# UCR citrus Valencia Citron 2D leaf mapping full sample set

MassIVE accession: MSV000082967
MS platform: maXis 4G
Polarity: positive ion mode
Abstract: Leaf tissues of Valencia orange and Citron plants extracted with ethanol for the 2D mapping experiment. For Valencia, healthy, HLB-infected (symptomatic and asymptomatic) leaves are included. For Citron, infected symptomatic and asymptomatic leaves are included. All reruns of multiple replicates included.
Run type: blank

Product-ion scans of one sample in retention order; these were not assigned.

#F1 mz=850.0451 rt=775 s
[137.058 <9> 168.816 <5> 174.016 <6> 202.965 <4> 229.914 <10> 241.968 <4> 243.943 <4> 248.920 <7> 317.929 <10> 320.913 <9> 325.946 <5> 328.974 <7> 360.994 <10> 382.897 <8> 383.245 <4> 384.719 <5> 387.887 <5> 396.986 <6> 411.944 <7> 432.932 <8> 446.965 <6> 457.030 <7> 543.920 <6> 561.981 <9> 583.972 <4> 635.968 <8> 646.508 <5> 655.978 <4> 674.344 <8> 675.975 <18> 713.558 <7> 719.464 <4> 732.564 <5> 808.001 <100> 809.018 <4> 850.049 <19>]

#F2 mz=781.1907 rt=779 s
[123.044 <4> 150.048 <3> 197.079 <3> 223.054 <3> 225.067 <3> 283.051 <4> 298.090 <3> 299.060 <6> 303.023 <3> 309.098 <3> 319.873 <3> 357.069 <3> 357.956 <4> 359.030 <4> 368.957 <4> 371.105 <3> 373.086 <3> 428.436 <3> 429.086 <3> 435.029 <3> 466.121 <4> 467.965 <3> 477.822 <3> 504.108 <5> 505.113 <3> 558.483 <3> 598.624 <3> 614.544 <4> 639.023 <3> 640.468 <3> 692.837 <3> 693.966 <6> 736.040 <6> 737.062 <3> 779.484 <4> 781.187 <100>]

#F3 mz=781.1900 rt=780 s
[168.031 <5> 175.016 <4> 182.971 <4> 190.070 <4> 193.047 <6> 223.065 <5> 225.030 <5> 247.174 <6> 266.993 <7> 272.893 <6> 305.026 <4> 317.929 <5> 345.221 <5> 360.023 <4> 371.097 <4> 372.104 <5> 373.100 <6> 374.721 <4> 414.960 <7> 426.873 <7> 429.211 <5> 445.120 <5> 543.004 <5> 579.975 <6> 583.832 <4> 602.963 <5> 623.678 <4> 686.883 <5> 693.983 <9> 698.497 <5> 736.034 <8> 757.986 <5> 762.493 <4> 776.935 <5> 779.530 <5> 781.184 <100>]

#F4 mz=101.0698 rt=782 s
[89.003 <5> 99.006 <10> 101.072 <100>]

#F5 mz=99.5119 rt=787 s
[78.997 <7> 79.996 <9> 80.939 <7> 87.003 <9> 88.005 <24> 89.001 <8> 97.009 <100> 98.007 <30>]

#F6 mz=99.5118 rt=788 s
[74.940 <6> 76.932 <9> 83.997 <10> 88.005 <24> 89.000 <10> 93.959 <9> 97.009 <100> 98.006 <51>]

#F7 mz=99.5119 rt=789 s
[79.000 <11> 87.000 <9> 88.002 <70> 88.998 <22> 96.006 <14> 97.009 <100> 98.010 <29>]

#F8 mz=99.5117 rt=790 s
[76.932 <7> 87.004 <7> 88.004 <54> 89.099 <8> 92.946 <5> 97.009 <100> 98.006 <43>]

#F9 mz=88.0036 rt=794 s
[77.507 <40> 86.503 <100> 88.001 <21>]

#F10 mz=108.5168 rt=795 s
[79.939 <8> 85.005 <8> 87.047 <7> 89.124 <13> 94.011 <9> 98.013 <100> 98.943 <11> 100.935 <5> 106.017 <24> 107.016 <15>]

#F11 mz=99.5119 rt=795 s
[75.923 <2> 78.996 <5> 79.995 <4> 84.941 <1> 88.003 <33> 88.999 <7> 89.954 <2> 93.981 <2> 96.008 <3> 97.009 <100> 98.007 <25>]

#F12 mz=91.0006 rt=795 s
[79.000 <14> 84.001 <2> 88.004 <100> 89.001 <26>]

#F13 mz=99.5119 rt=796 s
[74.939 <2> 78.999 <7> 79.994 <1> 83.996 <6> 88.004 <27> 89.002 <17> 91.123 <3> 94.942 <2> 97.009 <100> 98.007 <14>]

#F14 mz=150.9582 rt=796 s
[105.962 <100> 106.971 <9> 107.961 <18> 108.960 <8> 117.935 <11> 118.964 <15> 123.967 <8> 126.937 <11> 127.946 <7> 128.929 <9> 136.930 <7> 146.935 <8>]

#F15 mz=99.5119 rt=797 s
[79.997 <4> 87.005 <3> 88.003 <57> 89.951 <3> 90.002 <3> 92.947 <2> 97.009 <100> 98.006 <18>]

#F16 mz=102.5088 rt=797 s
[78.928 <13> 79.013 <13> 81.997 <32> 88.022 <49> 90.001 <11> 91.001 <100> 91.999 <59> 95.952 <8> 97.028 <50> 97.951 <7> 99.006 <12> 100.005 <55> 101.003 <27>]

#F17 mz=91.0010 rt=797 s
[75.944 <3> 79.000 <6> 79.996 <6> 86.939 <2> 88.004 <100> 89.002 <24>]

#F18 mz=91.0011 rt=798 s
[77.998 <7> 78.997 <13> 84.943 <4> 85.020 <2> 88.004 <100> 89.000 <22> 90.998 <13>]

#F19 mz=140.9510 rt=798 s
[82.026 <5> 98.895 <6> 117.955 <5> 118.968 <12> 119.948 <15> 121.957 <6> 126.967 <6> 128.952 <12> 129.965 <5> 131.968 <5> 140.950 <100>]

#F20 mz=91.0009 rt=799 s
[79.018 <13> 88.004 <100> 88.026 <12> 91.000 <16>]

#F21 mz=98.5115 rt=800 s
[78.997 <6> 82.996 <7> 83.991 <8> 84.003 <9> 87.004 <100> 88.004 <65> 95.010 <17> 96.008 <76> 97.010 <53>]

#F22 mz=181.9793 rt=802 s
[74.930 <7> 83.958 <6> 90.945 <11> 98.976 <20> 99.947 <12> 101.939 <3> 112.954 <9> 113.962 <12> 114.933 <11> 115.962 <5> 116.984 <28> 123.041 <7> 125.962 <14> 126.021 <7> 130.963 <6> 131.973 <15> 140.001 <6> 140.952 <39> 141.914 <7> 141.958 <53> 142.953 <12> 148.975 <5> 149.959 <10> 151.958 <5> 153.969 <5> 159.969 <100> 160.971 <6> 168.973 <9> 177.956 <14> 177.984 <25> 178.035 <11>]

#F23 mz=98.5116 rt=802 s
[77.999 <9> 82.000 <5> 82.998 <4> 86.007 <5> 87.004 <100> 88.006 <17> 90.949 <3> 95.011 <11> 96.009 <73> 96.130 <5> 97.009 <9>]

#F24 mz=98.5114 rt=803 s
[77.997 <4> 78.998 <4> 86.005 <10> 87.004 <100> 87.072 <3> 88.001 <4> 88.022 <2> 88.092 <3> 88.950 <4> 89.091 <4> 89.970 <5> 90.946 <3> 96.010 <93> 97.009 <56>]

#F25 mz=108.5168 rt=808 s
[80.054 <7> 86.006 <11> 87.004 <100> 94.012 <5> 95.010 <8> 96.009 <100> 97.028 <20> 98.010 <16> 99.009 <5> 104.038 <9> 104.998 <7> 106.035 <13>]

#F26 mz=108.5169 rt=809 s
[74.936 <6> 86.007 <23> 86.084 <8> 87.004 <97> 88.952 <11> 95.032 <24> 96.009 <100> 97.019 <9> 98.014 <19> 99.945 <10> 106.031 <11>]

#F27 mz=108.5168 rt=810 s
[77.999 <18> 81.038 <5> 86.009 <11> 87.003 <100> 87.057 <11> 88.005 <10> 88.021 <6> 95.011 <18> 96.009 <84> 97.956 <9> 98.013 <11> 105.011 <12> 106.034 <16>]

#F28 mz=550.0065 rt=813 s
[74.932 <10> 115.961 <8> 116.954 <7> 133.973 <16> 156.980 <5> 162.039 <6> 229.922 <12> 243.922 <5> 244.933 <9> 247.931 <10> 285.828 <7> 365.900 <7> 411.971 <6> 428.257 <6> 431.503 <6> 451.491 <7> 468.808 <6> 470.991 <9> 476.869 <6> 481.989 <6> 495.282 <7> 503.732 <6> 516.501 <6> 519.004 <10> 526.995 <100> 527.282 <9> 527.491 <45> 527.996 <6> 528.304 <5> 528.508 <6> 536.998 <17> 538.003 <12> 538.504 <19> 538.997 <11> 540.516 <10> 541.021 <10>]

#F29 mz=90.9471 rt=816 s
[87.004 <100> 88.001 <8> 88.022 <63> 89.010 <9> 90.946 <6>]

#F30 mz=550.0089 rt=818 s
[74.932 <10> 113.963 <9> 115.959 <46> 133.967 <13> 151.993 <6> 158.977 <7> 184.947 <5> 185.945 <10> 188.991 <10> 208.877 <5> 247.936 <13> 283.918 <6> 321.929 <11> 336.884 <5> 349.828 <6> 373.809 <8> 379.710 <6> 442.226 <9> 447.056 <10> 461.776 <9> 469.475 <9> 471.003 <6> 477.717 <6> 498.491 <8> 498.989 <6> 506.972 <5> 519.001 <17> 525.997 <8> 526.992 <100> 527.489 <11> 527.991 <6> 528.020 <6> 536.998 <6> 537.997 <7> 538.513 <6> 539.500 <8>]

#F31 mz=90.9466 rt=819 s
[79.017 <25> 87.001 <100> 88.005 <83> 88.022 <23> 89.023 <19> 90.946 <35>]

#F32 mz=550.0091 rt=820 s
[115.960 <17> 133.971 <23> 229.919 <12> 247.943 <5> 254.974 <6> 291.923 <5> 299.924 <6> 322.931 <4> 323.802 <4> 330.967 <5> 378.422 <7> 433.969 <6> 445.735 <5> 451.819 <6> 463.228 <6> 469.796 <4> 470.752 <5> 470.989 <9> 481.271 <6> 495.748 <5> 496.233 <4> 496.498 <6> 514.990 <4> 515.970 <5> 518.995 <6> 519.247 <6> 526.993 <100> 527.491 <13> 528.006 <9> 528.989 <5> 530.513 <5> 531.508 <4> 533.509 <6> 534.728 <4> 536.191 <5> 545.967 <6>]

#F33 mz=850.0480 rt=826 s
[137.978 <6> 175.986 <21> 186.004 <7> 233.974 <8> 245.945 <16> 246.920 <18> 247.007 <7> 261.940 <6> 266.926 <8> 284.177 <9> 299.922 <9> 316.828 <7> 317.938 <7> 339.939 <15> 409.936 <8> 452.698 <6> 471.959 <6> 534.283 <7> 543.964 <15> 558.163 <11> 581.183 <9> 600.267 <7> 633.522 <15> 650.816 <7> 675.975 <21> 680.590 <10> 737.644 <11> 738.964 <7> 746.541 <8> 757.082 <7> 761.632 <12> 807.876 <8> 807.997 <100> 808.047 <15> 808.996 <11> 850.049 <24>]

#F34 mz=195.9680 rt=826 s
[99.003 <6> 109.956 <14> 113.964 <6> 114.923 <9> 125.965 <10> 126.964 <7> 132.959 <24> 143.976 <6> 150.967 <17> 153.980 <9> 154.964 <15> 155.974 <58> 156.973 <11> 158.981 <8> 171.950 <10> 171.988 <15> 172.973 <19> 173.984 <100> 174.986 <14> 175.980 <7> 176.972 <7> 179.129 <7> 190.985 <7> 191.997 <6> 192.974 <6>]

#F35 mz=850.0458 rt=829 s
[155.969 <8> 164.961 <7> 171.977 <6> 182.972 <8> 210.925 <6> 225.003 <6> 245.927 <28> 278.983 <12> 319.937 <7> 339.937 <8> 391.926 <6> 411.939 <12> 422.771 <8> 430.937 <8> 432.947 <6> 440.971 <8> 500.724 <8> 509.742 <6> 520.668 <8> 543.955 <20> 551.990 <9> 564.254 <6> 583.993 <10> 584.977 <7> 585.284 <8> 635.967 <6> 658.115 <8> 675.993 <19> 676.987 <7> 678.014 <9> 680.713 <7> 760.218 <6> 808.003 <100> 808.966 <12> 809.022 <14> 850.052 <12>]

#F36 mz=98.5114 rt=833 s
[87.003 <100> 87.040 <10> 88.024 <10> 90.947 <13> 96.009 <60> 97.010 <20>]

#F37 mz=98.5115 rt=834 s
[86.006 <25> 87.003 <100> 88.007 <17> 96.007 <79> 97.009 <15>]

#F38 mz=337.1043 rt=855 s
[181.089 <8> 228.937 <11> 246.905 <4> 260.329 <7> 269.871 <6> 287.940 <10> 291.945 <9> 295.952 <9> 305.873 <5> 307.936 <8> 308.087 <6> 308.913 <4> 309.278 <5> 311.186 <7> 315.115 <5> 316.107 <11> 318.930 <4> 319.267 <7> 321.081 <5> 324.379 <8> 326.274 <7> 327.893 <7> 329.105 <10> 335.380 <9> 337.105 <100>]

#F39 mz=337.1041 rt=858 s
[149.062 <8> 190.962 <8> 212.969 <12> 222.874 <6> 226.976 <8> 263.915 <10> 270.902 <14> 272.914 <10> 292.910 <9> 293.873 <11> 294.237 <5> 307.139 <14> 312.928 <6> 325.884 <10> 337.103 <100>]

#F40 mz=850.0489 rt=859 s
[165.946 <4> 225.931 <4> 230.922 <4> 236.964 <4> 244.922 <3> 245.950 <4> 246.921 <3> 248.915 <3> 269.932 <4> 299.929 <3> 307.972 <4> 315.937 <4> 348.972 <3> 430.931 <4> 449.959 <4> 451.945 <4> 471.955 <3> 541.965 <3> 543.965 <7> 561.159 <4> 563.972 <9> 655.971 <3> 689.803 <4> 693.987 <4> 704.574 <3> 707.720 <4> 722.555 <3> 723.622 <3> 729.841 <6> 756.293 <4> 765.089 <3> 765.950 <3> 775.935 <4> 807.996 <100> 808.993 <13> 850.050 <15>]
